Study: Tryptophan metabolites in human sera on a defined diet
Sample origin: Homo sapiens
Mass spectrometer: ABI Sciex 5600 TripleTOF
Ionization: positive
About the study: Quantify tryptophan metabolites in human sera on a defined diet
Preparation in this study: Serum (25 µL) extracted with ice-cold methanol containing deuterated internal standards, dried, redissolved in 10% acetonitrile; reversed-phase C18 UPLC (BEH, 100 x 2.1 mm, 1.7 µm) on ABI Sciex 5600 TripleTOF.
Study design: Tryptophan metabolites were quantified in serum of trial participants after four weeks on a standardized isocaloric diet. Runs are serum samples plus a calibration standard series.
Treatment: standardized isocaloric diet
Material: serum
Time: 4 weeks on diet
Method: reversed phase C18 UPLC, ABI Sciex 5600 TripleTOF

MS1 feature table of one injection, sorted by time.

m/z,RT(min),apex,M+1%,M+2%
125.998,5.18,8.3e1,-,-
215.995,5.18,8.3e1,-,-
174.095,5.18,6.7e1,-,-
131.963,5.18,6.3e1,-,-
82.020,5.18,5.9e1,-,-
321.204,5.22,9.8e2,-,-
181.105,5.22,1.5e2,-,-
216.148,5.22,1.4e2,-,-
116.984,5.22,8.9e1,-,-
96.053,5.22,8.2e1,-,-
318.219,5.25,6.1e2,-,-
225.138,5.25,3.8e2,-,-
241.132,5.25,2.5e2,-,-
234.119,5.25,2.2e2,-,-
165.108,5.25,1.9e2,-,-
253.207,5.25,1.7e2,-,-
413.317,5.25,1.6e2,-,-
384.348,5.25,1.2e2,-,-
293.889,5.25,1.1e2,-,-
191.128,5.25,1.0e2,-,-
163.090,5.25,8.6e1,-,-
122.092,5.25,7.7e1,-,-
91.511,5.25,6.9e1,-,-
335.165,5.29,1.9e2,-,-
314.083,5.29,1.5e2,-,-
118.134,5.29,7.8e1,-,-
246.889,5.29,7.4e1,-,-
183.118,5.33,2.0e2,-,-
225.983,5.33,1.6e2,-,-
201.096,5.33,1.3e2,-,-
141.083,5.33,9.8e1,-,-
137.076,5.33,9.7e1,-,-
164.090,5.33,8.3e1,-,-
102.021,5.33,6.5e1,-,-
81.075,5.37,2.3e2,-,-
107.058,5.37,9.3e1,-,-
102.962,5.37,9.0e1,-,-
143.948,5.37,7.4e1,-,-
121.076,5.37,7.1e1,-,-
74.065,5.37,6.6e1,-,-
75.950,5.37,6.2e1,-,-
114.101,5.41,1.2e3,-,-
187.116,5.41,1.0e3,-,-
151.090,5.41,9.6e2,-,-
145.944,5.41,9.0e2,-,-
141.105,5.41,8.2e2,-,-
95.093,5.41,6.5e2,-,-
353.359,5.41,6.5e2,-,-
243.151,5.41,6.2e2,-,-
283.147,5.41,5.7e2,-,-
132.115,5.41,5.2e2,-,-
160.112,5.41,4.5e2,-,-
391.332,5.41,4.3e2,-,-
100.965,5.41,4.1e2,-,-
232.180,5.41,4.1e2,-,-
313.183,5.41,4.0e2,-,-
145.063,5.41,3.9e2,-,-
117.970,5.41,3.6e2,-,-
122.108,5.41,3.5e2,-,-
241.280,5.41,3.5e2,-,-
124.097,5.41,3.4e2,-,-
213.137,5.41,3.2e2,-,-
267.211,5.41,3.2e2,-,-
157.982,5.41,3.0e2,-,-
225.284,5.41,3.0e2,-,-
86.103,5.41,2.9e2,-,-
465.501,5.41,2.9e2,-,-
371.360,5.41,2.8e2,-,-
171.098,5.41,2.7e2,-,-
314.188,5.41,2.6e2,-,-
358.241,5.41,2.6e2,-,-
90.514,5.41,2.5e2,-,-
224.093,5.41,1.9e2,-,-
133.941,5.41,1.8e2,-,-
193.938,5.41,1.7e2,-,-
115.949,5.41,1.7e2,-,-
129.065,5.41,1.7e2,-,-
367.345,5.41,1.5e2,-,-
133.116,5.41,1.4e2,-,-
176.990,5.41,1.3e2,-,-
185.136,5.41,1.3e2,-,-
207.127,5.41,1.2e2,-,-
152.090,5.41,1.2e2,-,-
84.952,5.41,1.1e2,-,-
172.010,5.41,1.1e2,-,-
182.982,5.41,1.1e2,-,-
179.089,5.41,9.9e1,-,-
153.069,5.41,9.4e1,-,-
200.116,5.41,7.7e1,-,-
158.170,5.41,7.5e1,-,-
115.099,5.41,7.4e1,-,-
397.118,5.45,8.5e2,-,-
174.074,5.45,9.4e1,-,-
85.001,5.45,6.0e1,-,-
138.992,5.48,2.1e2,-,-
223.931,5.48,1.8e2,-,-
303.921,5.48,1.7e2,-,-
369.399,5.48,1.2e2,-,-
184.905,5.48,1.1e2,-,-
213.946,5.48,9.9e1,-,-
148.947,5.48,7.0e1,-,-
230.128,5.52,1.3e2,-,-
109.074,5.52,5.8e1,-,-
107.095,5.56,1.2e3,-,-
169.103,5.56,1.2e3,-,-
97.109,5.56,5.8e2,-,-
123.091,5.56,4.4e2,-,-
79.060,5.56,2.8e2,-,-
93.078,5.56,1.9e2,-,-
77.044,5.56,1.6e2,-,-
83.055,5.56,1.1e2,-,-
112.085,5.56,6.8e1,-,-
291.191,5.60,5.2e2,-,-
235.198,5.60,9.7e1,-,-
150.144,5.60,6.5e1,-,-
100.121,5.60,6.3e1,-,-
413.319,5.64,1.4e2,-,-
149.074,5.64,1.3e2,-,-
217.883,5.64,1.2e2,-,-
161.114,5.64,9.7e1,-,-
131.963,5.64,6.5e1,-,-
115.097,5.64,6.4e1,-,-
169.103,5.71,6.0e2,-,-
229.164,5.71,1.3e2,-,-
211.119,5.71,1.0e2,-,-
212.907,5.71,6.3e1,-,-
211.167,5.75,1.0e3,-,-
231.148,5.75,8.6e2,-,-
185.141,5.75,8.7e1,-,-
139.125,5.79,3.3e2,-,-
199.075,5.79,1.3e2,-,-
196.116,5.79,1.0e2,-,-
259.181,5.83,2.6e2,-,-
165.107,5.83,1.8e2,-,-
116.987,5.83,1.2e2,-,-
151.090,5.87,7.5e2,-,-
183.121,5.87,7.0e2,18,-
120.055,5.87,5.1e2,-,-
333.229,5.91,7.0e2,-,-
311.243,5.91,1.9e2,-,-
209.144,5.91,1.7e2,-,-
356.308,5.91,1.2e2,-,-
221.178,5.91,1.1e2,-,-
143.093,5.91,8.2e1,-,-
166.104,5.94,7.5e2,-,-
393.345,5.94,8.5e1,-,-
178.141,5.94,6.3e1,-,-
197.100,5.98,2.2e2,-,-
384.348,5.98,2.0e2,-,-
283.148,5.98,1.8e2,-,-
367.345,5.98,1.8e2,-,-
279.192,5.98,1.3e2,-,-
176.992,5.98,1.3e2,-,-
125.980,5.98,1.1e2,-,-
105.079,5.98,1.1e2,-,-
243.913,5.98,1.1e2,-,-
122.092,5.98,9.8e1,-,-
142.100,5.98,8.6e1,-,-
171.166,5.98,8.4e1,-,-
126.974,6.02,5.7e2,-,-
157.102,6.02,3.0e2,-,-
211.163,6.02,2.8e2,-,-
186.133,6.02,2.5e2,-,-
83.092,6.02,1.3e2,-,-
99.052,6.02,1.1e2,-,-
101.068,6.02,9.1e1,-,-
185.111,6.02,8.2e1,-,-
112.086,6.02,8.0e1,-,-
68.998,6.02,6.0e1,-,-
102.963,6.02,5.9e1,-,-
96.052,6.02,5.6e1,-,-
89.947,6.06,1.1e3,-,-
137.109,6.06,1.0e3,11,-
119.097,6.06,7.2e2,-,-
91.061,6.06,5.6e2,-,-
95.094,6.06,4.5e2,-,-
100.965,6.06,4.3e2,-,-
391.331,6.06,4.1e2,-,-
205.109,6.06,3.9e2,-,-
313.185,6.06,3.6e2,21,-
256.115,6.06,3.6e2,-,-
111.090,6.06,3.6e2,-,-
127.124,6.06,3.6e2,-,-
217.215,6.06,3.2e2,-,-
81.076,6.06,3.1e2,-,-
145.969,6.06,3.1e2,-,-
123.091,6.06,3.0e2,-,-
149.107,6.06,2.8e2,-,-
203.075,6.06,2.6e2,-,-
163.127,6.06,2.4e2,-,-
274.090,6.06,2.3e2,-,-
108.090,6.06,2.1e2,-,-
150.142,6.06,2.1e2,-,-
154.137,6.06,2.1e2,-,-
129.065,6.06,2.0e2,-,-
218.951,6.06,1.9e2,-,-
158.169,6.06,1.8e2,-,-
347.209,6.06,1.8e2,-,-
465.505,6.06,1.8e2,-,-
142.137,6.06,1.7e2,-,-
95.056,6.06,1.7e2,-,-
145.064,6.06,1.6e2,-,-
93.078,6.06,1.6e2,-,-
218.891,6.06,1.6e2,-,-
170.112,6.06,1.6e2,-,-
207.122,6.06,1.6e2,-,-
113.044,6.06,1.5e2,-,-
201.981,6.06,1.4e2,-,-
85.035,6.06,1.3e2,-,-
132.976,6.06,1.3e2,-,-
152.123,6.06,1.2e2,-,-
115.097,6.06,1.1e2,-,-
79.060,6.06,1.1e2,-,-
140.980,6.06,8.1e1,-,-
123.128,6.06,7.6e1,-,-
133.041,6.06,6.3e1,-,-
243.198,6.10,1.3e3,-,-
67.059,6.10,7.8e2,-,-
225.070,6.10,5.0e2,-,-
191.129,6.10,4.6e2,-,-
179.126,6.10,3.7e2,-,-
105.553,6.10,2.5e2,-,-
327.117,6.10,1.4e2,-,-
383.343,6.10,1.3e2,-,-
59.053,6.10,1.1e2,-,-
225.282,6.10,1.1e2,-,-
172.011,6.10,1.0e2,-,-
177.075,6.10,9.0e1,-,-
152.085,6.10,8.2e1,-,-
74.065,6.10,6.0e1,-,-
196.933,6.13,1.3e2,-,-
136.126,6.13,1.2e2,-,-
239.155,6.13,1.0e2,-,-
191.091,6.13,7.5e1,-,-
186.242,6.17,8.0e2,18,-
225.138,6.17,2.1e2,-,-
97.073,6.17,1.8e2,-,-
132.015,6.17,6.8e1,-,-
98.069,6.17,6.3e1,-,-
132.093,6.21,2.3e2,-,-
162.015,6.21,8.0e1,-,-
218.048,6.25,3.3e2,-,-
125.107,6.25,3.1e2,-,-
139.088,6.25,2.0e2,-,-
188.033,6.25,8.6e1,-,-
182.981,6.25,7.7e1,-,-
377.262,6.29,6.1e2,-,-
215.049,6.29,3.2e2,-,-
141.002,6.29,3.0e2,-,-
120.092,6.29,2.7e2,-,-
258.916,6.29,2.1e2,-,-
341.136,6.29,2.0e2,-,-
201.976,6.29,1.8e2,-,-
235.196,6.29,1.8e2,-,-
303.921,6.29,1.8e2,-,-
355.277,6.29,1.6e2,-,-
275.922,6.29,1.5e2,-,-
155.100,6.29,1.4e2,-,-
383.339,6.29,1.4e2,-,-
154.105,6.29,1.4e2,-,-
140.001,6.29,1.3e2,-,-
221.177,6.29,1.1e2,-,-
182.101,6.29,1.0e2,-,-
133.942,6.29,1.0e2,-,-
146.948,6.29,9.5e1,-,-
129.983,6.29,8.5e1,-,-
196.120,6.29,8.1e1,-,-
303.214,6.36,7.3e2,-,-
236.194,6.36,5.9e2,-,-
175.054,6.36,5.7e2,-,-
171.119,6.36,3.7e2,-,-
209.103,6.36,2.0e2,-,-
191.127,6.36,2.0e2,-,-
392.337,6.36,1.7e2,-,-
131.963,6.36,1.7e2,-,-
137.076,6.36,1.7e2,-,-
167.087,6.36,1.4e2,-,-
163.092,6.36,1.4e2,-,-
279.192,6.36,1.4e2,-,-
103.965,6.36,1.4e2,-,-
185.005,6.36,1.2e2,-,-
104.080,6.36,1.2e2,-,-
279.154,6.36,1.2e2,-,-
190.050,6.36,1.0e2,-,-
181.951,6.36,1.0e2,-,-
148.949,6.36,8.0e1,-,-
131.130,6.36,7.2e1,-,-
224.157,6.36,6.9e1,-,-
196.910,6.36,6.7e1,-,-
299.175,6.40,1.3e3,-,-
130.077,6.40,1.3e3,-,-
153.039,6.40,9.2e2,-,-
358.256,6.40,7.2e2,-,-
217.130,6.40,6.8e2,-,-
160.092,6.40,5.2e2,-,-
193.142,6.40,3.8e2,-,-
146.074,6.40,3.5e2,-,-
311.216,6.40,3.3e2,-,-
175.134,6.40,1.9e2,-,-
138.068,6.40,1.5e2,-,-
305.193,6.40,9.7e1,-,-
235.121,6.40,9.3e1,-,-
151.126,6.44,3.7e2,-,-
133.114,6.44,2.9e2,-,-
169.140,6.44,2.7e2,-,-
140.083,6.44,2.3e2,-,-
371.360,6.44,2.0e2,-,-
222.139,6.44,1.7e2,-,-
234.118,6.44,1.6e2,-,-
125.998,6.44,1.2e2,-,-
161.113,6.44,1.1e2,-,-
211.154,6.52,1.1e3,-,-
153.143,6.52,4.3e2,-,-
154.142,6.52,2.6e2,-,-
135.130,6.52,2.4e2,-,-
171.016,6.52,2.2e2,-,-
107.094,6.52,2.1e2,-,-
180.119,6.52,1.3e2,-,-
215.994,6.52,1.2e2,-,-
113.117,6.52,1.2e2,-,-
230.125,6.52,1.1e2,-,-
134.084,6.52,1.1e2,-,-
207.126,6.52,1.1e2,-,-
129.107,6.52,9.2e1,-,-
160.977,6.52,9.1e1,-,-
143.950,6.52,8.9e1,-,-
87.051,6.56,9.4e2,-,-
211.131,6.56,1.7e2,-,-
251.154,6.56,9.3e1,-,-
186.004,6.56,8.0e1,-,-
75.951,6.56,6.5e1,-,-
117.945,6.59,1.1e3,-,-
245.167,6.59,7.8e2,-,-
186.975,6.59,7.5e2,-,-
159.980,6.59,3.2e2,-,-
84.966,6.59,2.6e2,-,-
191.957,6.59,2.6e2,-,-
153.106,6.59,2.5e2,-,-
135.958,6.59,2.5e2,-,-
261.177,6.59,2.4e2,-,-
355.151,6.59,2.1e2,-,-
234.116,6.59,2.1e2,-,-
97.962,6.59,1.7e2,-,-
209.142,6.59,1.7e2,-,-
211.124,6.59,1.6e2,-,-
261.157,6.59,1.6e2,-,-
195.122,6.59,1.6e2,-,-
221.142,6.59,1.5e2,-,-
217.884,6.59,1.5e2,-,-
186.167,6.59,1.4e2,-,-
314.186,6.59,1.3e2,-,-
100.941,6.59,1.2e2,-,-
277.138,6.59,1.2e2,-,-
130.098,6.59,1.1e2,-,-
184.904,6.59,1.1e2,-,-
154.982,6.59,1.0e2,-,-
224.096,6.59,9.8e1,-,-
147.057,6.59,9.1e1,-,-
245.884,6.59,8.8e1,-,-
96.053,6.59,7.3e1,-,-
207.160,6.59,6.7e1,-,-
258.049,6.59,6.0e1,-,-
83.055,6.59,5.9e1,-,-
195.933,6.63,6.4e2,-,-
128.963,6.63,5.5e2,-,-
125.107,6.63,2.7e2,-,-
61.012,6.63,1.2e2,-,-
243.913,6.63,1.2e2,-,-
182.104,6.63,1.1e2,-,-
102.022,6.63,1.0e2,-,-
369.396,6.63,8.7e1,-,-
209.965,6.63,8.3e1,-,-
121.075,6.63,8.2e1,-,-
177.110,6.63,7.6e1,-,-
111.972,6.63,7.5e1,-,-
335.166,6.67,6.6e2,-,-
347.246,6.67,5.5e2,-,-
97.974,6.67,5.2e2,-,-
129.081,6.67,4.0e2,-,-
141.972,6.67,4.0e2,-,-
421.292,6.67,3.9e2,-,-
267.152,6.67,3.9e2,-,-
215.149,6.67,3.7e2,-,-
220.206,6.67,3.1e2,-,-
317.194,6.67,2.5e2,-,-
241.910,6.67,2.4e2,-,-
218.132,6.67,2.3e2,-,-
371.147,6.67,2.0e2,-,-
279.151,6.67,1.9e2,-,-
101.973,6.67,1.9e2,-,-
393.343,6.67,1.9e2,-,-
225.984,6.67,1.8e2,-,-
235.161,6.67,1.6e2,-,-
223.932,6.67,1.5e2,-,-
384.345,6.67,1.5e2,-,-
201.098,6.67,1.3e2,-,-
118.134,6.67,1.2e2,-,-
214.052,6.67,1.2e2,-,-
125.976,6.67,1.1e2,-,-
91.512,6.67,1.0e2,-,-
